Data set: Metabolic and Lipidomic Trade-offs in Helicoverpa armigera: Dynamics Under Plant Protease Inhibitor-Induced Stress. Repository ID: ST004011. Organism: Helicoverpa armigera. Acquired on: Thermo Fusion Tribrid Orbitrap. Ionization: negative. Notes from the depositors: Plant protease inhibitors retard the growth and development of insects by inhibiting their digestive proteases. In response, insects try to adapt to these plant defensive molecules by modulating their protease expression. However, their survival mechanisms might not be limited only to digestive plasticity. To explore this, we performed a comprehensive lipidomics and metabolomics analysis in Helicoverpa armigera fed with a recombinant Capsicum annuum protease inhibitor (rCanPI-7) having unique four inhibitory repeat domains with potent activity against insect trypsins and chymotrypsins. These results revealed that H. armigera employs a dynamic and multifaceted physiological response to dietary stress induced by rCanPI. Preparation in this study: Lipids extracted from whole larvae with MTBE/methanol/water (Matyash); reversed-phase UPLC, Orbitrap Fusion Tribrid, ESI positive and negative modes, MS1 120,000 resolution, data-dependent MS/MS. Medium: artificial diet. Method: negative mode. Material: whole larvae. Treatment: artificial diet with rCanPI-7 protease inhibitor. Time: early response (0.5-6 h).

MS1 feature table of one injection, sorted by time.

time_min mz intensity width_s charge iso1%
6.89 384.1606 1.6e4 18 - -
6.89 699.4605 1.4e4 34 1 49
6.89 485.2824 1.4e4 21 - -
6.89 701.4763 1.3e4 9 - -
6.89 435.1148 1.1e4 9 - -
6.89 683.4658 9.8e3 11 - -
6.89 510.1536 9.2e3 14 - -
6.89 581.3844 9.0e3 27 - -
6.92 371.1528 5.8e4 16 1 14
6.92 943.4714 5.3e4 30 1 50
6.92 473.2822 3.7e4 39 1 37
6.92 1011.4589 2.9e4 27 1 49
6.92 770.4980 2.6e4 42 - -
6.92 381.1611 2.4e4 20 - -
6.92 301.2382 2.1e4 20 - -
6.92 427.1140 2.1e4 9 - -
6.92 695.2821 2.0e4 18 1 32
6.92 1079.4460 1.8e4 27 1 54
6.92 707.4737 1.7e4 12 1 37
6.92 651.3880 1.4e4 11 - -
6.92 1147.4335 1.4e4 21 - -
6.92 376.1290 1.3e4 9 - -
6.92 429.1124 1.3e4 9 - -
6.92 681.4496 1.2e4 11 - -
6.92 323.2200 1.1e4 12 - -
6.92 608.3960 1.1e4 11 - -
6.92 924.4983 1.1e4 20 - -
6.92 613.3884 1.0e4 12 - -
6.95 599.3951 6.4e4 16 1 37
6.95 353.2694 4.7e4 18 - -
6.95 455.1016 2.7e4 54 - -
6.95 763.5366 1.8e4 11 1 63
6.95 663.1570 1.1e4 14 - -
6.95 459.1951 9.3e3 14 - -
6.95 527.1823 9.1e3 12 - -
6.95 837.4860 9.0e3 18 1 69
6.95 611.4894 9.0e3 61 - -
6.98 493.3262 2.2e4 21 - -
6.98 447.3326 9.0e3 12 - -
7.01 439.8880 1.8e4 182 - -
